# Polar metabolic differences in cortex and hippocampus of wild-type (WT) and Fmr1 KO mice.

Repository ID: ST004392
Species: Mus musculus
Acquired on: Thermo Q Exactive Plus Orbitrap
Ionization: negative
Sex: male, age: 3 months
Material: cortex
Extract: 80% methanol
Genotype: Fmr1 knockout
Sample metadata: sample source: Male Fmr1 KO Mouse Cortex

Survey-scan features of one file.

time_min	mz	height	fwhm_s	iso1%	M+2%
8.87	89.023	5.4e6	6	-	-
8.87	104.034	1.4e6	16	-	-
8.87	182.058	1.4e6	23	-	-
8.87	103.058	7.1e5	17	-	-
8.89	146.045	1.0e8	23	5	1
8.89	130.050	4.1e7	25	6	-
8.89	128.034	1.8e7	23	6	-
8.89	156.029	6.6e6	25	9	-
8.89	115.002	6.1e6	20	-	-
8.89	78.958	3.1e6	7	-	-
8.91	174.040	5.7e8	25	7	1
8.91	114.018	1.1e7	25	5	-
8.91	175.037	2.2e6	25	-	-
8.91	74.023	7.6e5	20	-	-
8.94	88.039	1.7e7	6	-	-
8.94	146.038	5.5e5	7	-	-
8.96	174.033	3.6e6	14	-	-
8.99	112.039	3.4e6	8	-	-
8.99	174.053	9.0e5	14	-	-
8.99	89.042	6.6e5	27	-	-
8.99	371.071	4.0e5	17	17	-
9.03	133.032	2.3e6	11	-	-
9.03	300.049	8.7e5	20	16	-
9.03	174.113	7.8e5	10	-	-
9.03	160.060	7.3e5	16	-	-
9.06	174.063	9.4e5	6	-	-
9.08	239.115	2.2e6	17	12	-
9.08	247.039	4.4e5	19	-	-
9.10	132.029	5.4e7	21	-	-
9.10	426.022	1.9e7	22	11	-
9.10	229.011	4.2e6	20	6	-
9.10	78.958	1.8e6	6	-	-
9.10	620.138	5.4e5	13	-	-
9.10	211.001	5.4e5	18	-	-
9.13	124.006	1.2e7	6	-	-
9.13	112.039	1.9e6	10	-	-
9.13	126.002	5.9e5	6	-	-
9.13	134.033	4.9e5	18	-	-
9.13	79.956	4.5e5	6	-	-
9.15	171.006	4.9e6	18	5	-
9.15	224.023	4.8e5	16	10	-
9.15	487.100	1.3e6	16	17	-
9.17	89.023	8.0e6	6	-	-
9.17	78.958	2.1e6	4	-	-
9.17	428.026	1.6e6	20	11	4
9.17	154.011	4.1e5	16	-	-
9.20	157.122	9.8e5	19	-	-
9.20	606.075	2.0e7	17	20	5
9.20	273.038	1.2e7	17	7	2
9.22	133.032	2.0e6	7	-	-
9.22	124.006	1.8e6	7	-	-
9.22	93.033	1.5e6	9	-	-
9.22	613.140	1.4e6	21	-	-
9.22	73.028	1.1e6	9	-	-
9.23	323.029	6.5e6	19	10	-
9.23	274.105	1.7e6	19	-	-
9.24	597.075	7.3e5	13	17	5
9.27	89.023	7.2e6	7	-	-
9.27	302.534	7.4e5	23	-	-
9.29	78.958	2.8e6	7	-	-
9.29	168.990	2.2e6	24	-	-
9.29	443.036	1.1e6	12	11	3
9.30	493.027	1.0e6	13	15	-
9.30	338.989	7.1e5	17	9	-
9.32	94.979	2.2e6	19	-	-
9.34	117.018	9.7e6	20	5	-
9.34	147.029	7.8e6	19	6	-
9.34	112.039	1.6e6	10	-	-
9.34	73.028	1.1e6	13	5	-
9.36	129.018	2.3e6	19	7	-
9.36	112.050	1.0e6	9	5	-
9.39	89.023	7.8e6	6	-	-
9.39	76.969	8.3e5	14	-	-
9.46	78.958	1.4e7	7	-	-
9.46	96.968	1.0e7	6	-	-
9.46	399.010	4.6e5	9	8	-
9.48	130.050	1.6e6	7	-	-
9.48	87.007	5.4e5	29	-	-
9.48	145.061	5.4e5	6	-	-
9.51	191.019	7.4e5	32	-	-
9.51	106.040	5.8e5	9	-	-
9.51	275.125	5.4e5	18	15	-
9.51	253.050	5.4e5	18	8	7
9.51	145.013	4.6e5	10	-	-
9.53	347.040	5.5e6	20	11	2
9.53	281.031	9.2e5	13	5	-
9.53	124.006	7.4e5	11	-	-
9.53	101.023	5.1e5	19	-	-
9.53	133.013	4.5e5	4	-	-
9.56	140.011	2.2e7	19	2	1
9.56	240.018	4.6e5	13	10	8
9.56	445.017	1.0e6	12	13	5
9.58	78.958	3.9e7	7	-	-
9.58	93.033	1.4e6	20	-	-
9.60	229.011	5.3e6	18	6	2
9.60	237.988	4.1e6	13	3	1
9.60	102.055	1.1e6	19	-	-
9.60	219.978	9.5e5	14	4	-
9.63	96.968	5.2e7	9	-	-
9.65	326.989	1.0e6	16	-	-
9.65	239.034	7.2e5	17	7	1
9.68	322.045	7.5e5	21	10	-
9.68	134.016	7.5e5	6	-	-
9.70	78.958	5.0e7	10	-	-
9.70	98.972	6.9e5	14	-	-
9.70	178.939	4.7e5	17	-	-
9.70	80.962	4.3e5	20	-	-
9.72	174.040	1.3e7	6	7	-
9.72	175.024	3.0e6	6	-	-
9.72	146.045	1.8e6	6	-	-
9.72	88.039	1.4e6	4	-	-
9.72	130.050	7.5e5	6	-	-
9.72	346.056	7.2e5	3	-	-
9.72	145.061	5.3e5	6	-	-
9.75	96.968	7.1e7	14	0	-
9.75	176.935	3.1e7	19	0	-
9.75	292.924	2.2e6	17	-	-
9.75	106.040	1.1e6	6	-	-
9.77	194.946	3.1e7	19	0	2
9.77	158.924	3.3e6	19	-	-
9.77	157.122	1.0e6	24	-	-
9.77	216.928	5.6e5	26	-	-
9.80	78.958	4.7e7	7	-	-
9.80	414.846	5.2e6	13	5	2
9.80	512.823	1.6e6	11	7	4
9.80	96.965	5.7e5	9	-	-
9.82	112.050	6.3e5	6	-	-
9.82	71.012	5.0e5	10	-	-
9.84	93.033	1.4e6	16	-	-
9.84	221.060	4.9e5	16	10	6
9.87	174.040	2.6e6	6	-	-
9.87	94.979	1.7e6	4	-	-
9.87	175.024	1.0e6	6	-	-
9.87	135.017	6.3e5	6	7	-
9.89	96.968	4.2e7	11	-	-
9.89	275.022	1.4e6	13	10	-
9.91	133.013	5.8e7	20	4	1
9.91	115.002	8.4e6	19	-	-
9.91	89.023	7.2e6	7	-	-
9.91	180.059	5.6e5	6	-	-
9.92	333.059	8.8e5	26	-	-
9.94	445.053	4.8e6	17	13	3
9.94	157.122	9.8e5	19	-	-
9.94	238.977	4.8e5	12	6	-
9.96	112.050	8.1e5	17	-	-
9.96	133.008	4.5e5	14	-	-
9.99	78.958	1.3e7	13	-	-
9.99	289.033	8.7e5	13	9	2
10.01	505.989	4.5e6	22	12	4
10.01	93.033	1.3e6	9	-	-
10.01	334.880	9.3e5	11	6	5
10.01	199.001	5.4e5	19	-	-
10.01	403.999	5.0e5	17	-	-
10.03	87.007	4.9e5	7	-	-
10.04	560.141	2.8e6	12	22	-
10.04	527.957	4.1e5	17	-	-
10.06	89.023	6.9e6	16	-	-
10.06	402.995	4.9e6	18	-	-
10.06	566.051	4.7e6	14	-	-
10.06	254.913	1.7e6	11	-	-
10.06	236.902	1.5e6	11	-	-
10.06	321.063	1.4e6	10	12	3
10.06	535.038	1.1e6	13	15	5
10.06	319.044	7.2e5	13	10	4
10.08	179.055	2.0e7	17	7	1
10.08	161.045	1.7e6	17	-	-
10.08	277.033	9.9e5	12	9	-
10.08	565.048	2.6e7	15	-	-
10.10	567.053	1.2e6	15	15	3
10.10	174.946	9.6e5	14	-	-
10.10	357.071	4.0e5	13	-	-
10.13	87.007	5.1e5	11	-	-
10.13	395.064	1.1e6	14	15	-
10.16	303.083	2.8e7	27	12	2
10.16	285.073	1.6e7	27	12	2
10.16	401.060	6.3e6	17	12	3
10.16	443.017	7.0e5	27	16	-
10.18	128.034	1.4e6	34	6	-
10.18	96.008	4.5e5	7	-	-
10.20	135.029	9.6e6	21	4	1
10.20	207.014	1.3e6	23	7	-
10.20	93.033	1.3e6	11	-	-
10.20	102.055	1.0e6	9	-	-
10.20	106.040	7.0e5	9	-	-
10.20	146.045	6.5e5	20	-	-
10.20	124.006	5.6e5	24	-	-
10.22	184.985	2.9e6	29	-	-
10.25	76.969	7.3e5	20	-	-
10.27	102.055	9.8e5	7	5	-
10.27	96.008	4.3e5	10	-	-
10.27	362.051	1.5e7	20	11	2
10.29	89.023	6.4e6	7	-	-
10.29	180.521	4.9e5	19	13	-
10.37	241.059	7.7e5	22	-	-
10.37	146.045	6.4e5	25	-	-
10.37	489.077	3.0e6	21	17	4
10.39	89.023	6.5e6	9	-	-
10.39	607.175	5.9e5	20	28	-
10.41	535.085	5.8e5	23	19	-
10.41	151.037	4.4e5	22	15	-
10.44	563.114	1.0e6	26	-	-
10.46	125.023	4.2e5	20	6	-
10.49	205.035	2.3e6	20	8	2
10.49	275.089	2.0e6	18	13	-
10.49	174.040	1.5e6	6	7	-
10.49	175.024	4.7e5	6	-	-
10.51	89.023	6.0e6	16	-	-
10.51	88.039	4.4e5	139	-	-
10.54	241.012	6.6e5	16	7	-
10.59	289.068	1.1e6	13	10	2
10.59	271.057	8.3e5	15	12	2
10.61	78.958	2.1e6	6	-	-
10.66	259.022	4.4e6	32	7	-
10.68	78.958	2.1e6	4	-	-
10.68	128.034	4.6e5	102	-	-
10.70	353.005	2.1e6	17	-	-
10.75	78.958	2.3e6	12	-	-
10.75	112.050	5.2e5	6	-	-
10.78	305.570	4.6e5	20	-	-
10.80	166.974	1.0e6	20	-	-
10.80	633.128	4.0e5	22	-	-
10.81	611.145	1.0e7	19	26	10
10.81	236.023	8.3e5	14	8	4
10.83	89.023	5.1e6	9	-	-
10.83	305.069	2.0e6	20	-	-
10.85	112.050	6.2e5	7	-	-
10.90	261.073	6.4e5	19	12	-
10.93	588.075	5.0e5	18	-	-
10.95	275.017	5.0e5	18	-	-
10.99	96.959	8.9e5	4	-	-
10.99	112.050	5.9e5	7	-	-
11.02	94.979	1.9e6	69	-	-
11.02	264.952	7.9e5	23	4	3
11.04	106.040	8.3e5	6	-	-
11.07	442.017	7.3e6	19	11	3
11.07	89.023	5.2e6	6	-	-
11.12	89.023	5.8e6	6	-	-
11.12	138.970	4.4e5	9	-	-
11.12	336.016	1.1e6	19	7	4
11.14	102.055	9.5e5	100	-	-
11.14	193.023	6.7e5	26	-	-
11.14	112.050	6.6e5	7	7	-
11.16	191.019	4.7e7	26	-	-
11.19	129.018	8.7e5	26	7	-
11.19	85.028	4.8e5	9	-	-
11.21	111.008	6.0e6	28	6	-
11.21	192.022	3.3e6	26	-	-
11.21	96.959	2.0e6	12	-	-
11.21	173.008	1.3e6	25	7	-
11.24	89.023	5.3e6	12	-	-
11.26	94.979	2.2e6	14	-	-
11.31	106.040	1.1e6	13	-	-
11.31	138.970	6.7e5	16	-	-
11.31	112.050	5.8e5	9	-	-
11.33	205.035	1.2e6	17	7	-
11.34	230.529	1.3e6	19	17	-
11.36	525.020	4.4e5	17	-	-
11.38	89.023	5.0e6	19	-	-
11.38	462.067	2.2e6	19	16	3
11.38	604.070	1.3e6	17	19	5
11.38	96.968	1.1e6	35	-	-
11.38	112.050	6.0e5	16	4	-
11.43	124.006	4.0e5	32	-	-
11.65	422.088	7.7e5	16	15	-
11.67	112.050	6.4e5	13	6	-
11.70	89.023	5.8e6	10	-	-
11.70	338.989	1.5e6	20	7	-
11.77	320.978	8.0e5	17	-	-
11.80	404.131	4.4e5	16	-	-
11.94	112.050	5.7e5	9	-	-
11.99	579.028	9.7e5	17	18	-
12.01	129.018	7.4e5	19	-	-
12.01	237.007	7.2e5	15	7	5
12.01	85.028	4.0e5	13	-	-
12.02	521.984	1.9e6	20	12	-
12.04	112.050	5.0e5	6	-	-
12.16	112.050	5.3e5	15	-	-
12.40	89.023	4.4e6	16	4	4
12.42	106.040	1.3e6	6	5	-
12.42	107.035	4.7e5	6	-	-
12.47	102.055	8.4e5	42	-	-
12.52	89.023	4.2e6	10	-	-
12.52	174.040	8.2e5	134	-	-
12.52	78.958	6.3e5	22	-	-
12.55	112.050	4.9e5	9	-	-
12.57	128.034	4.1e5	16	6	-
12.60	240.051	1.2e6	17	-	-
12.60	321.066	7.3e5	16	17	2
12.62	145.097	3.6e6	23	7	-
12.62	110.023	4.5e5	6	6	-
12.62	302.052	4.2e6	17	12	3
12.62	342.044	4.2e5	17	14	3
12.64	320.062	5.8e6	17	-	-
12.67	112.050	5.0e5	4	-	-
12.74	94.979	2.1e6	45	-	-
12.81	96.968	7.0e5	6	-	-
12.84	89.023	4.0e6	17	-	-
12.93	94.979	2.1e6	10	-	-
12.96	96.968	6.7e5	4	-	-
12.96	112.050	4.9e5	6	-	-
12.98	106.040	9.2e5	6	5	-
12.98	102.055	7.0e5	10	-	-
13.08	96.968	6.4e5	10	-	-
13.15	102.055	7.2e5	9	-	-
13.20	173.104	4.6e6	25	-	-
13.22	131.081	1.5e6	25	7	-
13.25	78.958	4.6e5	6	-	-
13.32	102.055	8.2e5	17	-	-
13.34	112.050	5.8e5	10	-	-
13.37	94.979	2.2e6	35	-	-
13.37	78.958	4.7e5	15	-	-
13.39	76.969	8.3e5	188	-	-
13.42	89.023	4.3e6	17	-	-
13.49	96.968	5.2e5	6	-	-
13.51	102.055	6.4e5	7	-	-
13.51	112.050	4.2e5	6	-	-
13.56	78.958	4.6e5	13	-	-
13.61	89.023	3.4e6	13	-	-
13.76	112.050	5.0e5	4	-	-
13.83	78.958	4.3e5	13	-	-
13.90	94.979	2.1e6	38	-	-
13.95	96.968	4.5e5	6	-	-
14.00	112.050	4.6e5	7	-	-
14.02	96.968	4.6e5	6	-	-
14.07	112.936	7.9e5	19	-	-
14.10	96.968	4.4e5	9	-	-
14.19	112.050	6.2e5	6	-	-
14.22	89.023	3.8e6	10	-	-
14.22	102.055	8.4e5	94	-	-
14.24	106.040	8.6e5	7	-	-
14.27	112.050	4.4e5	6	-	-
14.37	96.968	4.0e5	114	-	-
14.41	112.050	4.1e5	6	-	-
14.49	76.969	7.8e5	115	-	-
14.80	89.023	3.3e6	18	-	-
14.90	112.050	4.0e5	10	-	-
14.97	106.040	1.5e6	16	5	2
14.97	107.035	6.0e5	16	-	-
15.00	109.040	4.4e5	22	-	-
15.17	112.050	4.2e5	6	6	-
15.19	89.023	3.4e6	13	-	-
15.19	102.055	7.2e5	53	-	-
15.32	89.023	3.0e6	15	-	-
15.32	112.050	4.4e5	9	-	-
15.56	89.023	2.6e6	20	-	-
15.58	94.979	2.0e6	18	-	-
15.75	107.035	4.4e5	7	-	-
15.88	106.040	7.2e5	7	7	-
15.90	89.023	3.2e6	9	-	-
15.90	112.050	4.4e5	10	-	-
15.92	94.979	2.0e6	15	-	-
16.05	106.040	4.9e5	9	-	-
16.24	102.055	5.1e5	15	-	-
16.31	89.023	2.7e6	15	-	-
